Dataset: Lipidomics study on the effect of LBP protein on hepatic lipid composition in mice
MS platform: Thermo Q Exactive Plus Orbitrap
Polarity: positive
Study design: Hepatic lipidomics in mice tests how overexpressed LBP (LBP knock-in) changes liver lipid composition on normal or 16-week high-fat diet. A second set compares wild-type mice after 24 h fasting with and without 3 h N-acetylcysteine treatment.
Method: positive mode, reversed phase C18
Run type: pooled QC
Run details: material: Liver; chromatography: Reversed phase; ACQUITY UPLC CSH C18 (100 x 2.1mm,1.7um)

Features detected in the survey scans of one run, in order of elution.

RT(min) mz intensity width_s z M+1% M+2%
14.09 973.7003 5.5e5 27 - - -
14.09 518.4079 5.2e5 116 - - -
14.09 617.5154 3.9e5 10 - - -
14.09 740.5255 3.8e5 9 - - -
14.10 227.1805 7.5e6 7 1 13 -
14.10 794.6910 4.7e6 9 1 55 26
14.10 214.1729 3.4e6 7 1 21 -
14.10 270.2131 3.3e6 7 - - -
14.10 659.5621 2.3e6 6 1 37 -
14.10 1071.9139 2.0e6 6 1 82 -
14.10 241.1965 1.8e6 7 - - -
14.10 793.6888 1.7e6 7 - - -
14.10 254.2047 1.7e6 6 - - -
14.10 215.1807 9.8e5 5 - - -
14.10 930.7279 9.4e5 6 - - -
14.10 685.5773 9.3e5 5 - - -
14.10 271.4843 8.8e5 5 - - -
14.10 266.9981 7.8e5 6 - - -
14.10 941.7233 7.0e5 9 - - -
14.10 786.6638 6.8e5 9 - - -
14.10 878.7466 6.3e5 11 - - -
14.10 787.6709 5.9e5 10 - - -
14.10 215.1289 4.7e5 12 - - -
14.10 771.6138 3.8e5 13 - - -
14.10 766.6588 3.7e5 10 - - -
14.12 523.4532 4.9e6 5 - - -
14.12 524.4603 4.0e6 7 - - -
14.12 267.2128 3.0e6 5 - - -
14.12 799.6463 2.9e6 13 1 43 23
14.12 569.4586 2.2e6 4 1 39 -
14.12 942.7272 1.1e6 7 1 64 -
14.12 541.4638 9.8e5 6 - - -
14.12 301.5430 9.4e5 7 - - -
14.12 663.4570 8.8e5 10 1 49 -
14.12 391.2860 8.7e5 18 - - -
14.12 786.6039 7.6e5 6 - - -
14.12 936.7689 7.4e5 7 - - -
14.12 937.7712 7.2e5 9 1 60 -
14.12 551.4847 6.9e5 6 - - -
14.12 266.9479 6.4e5 5 - - -
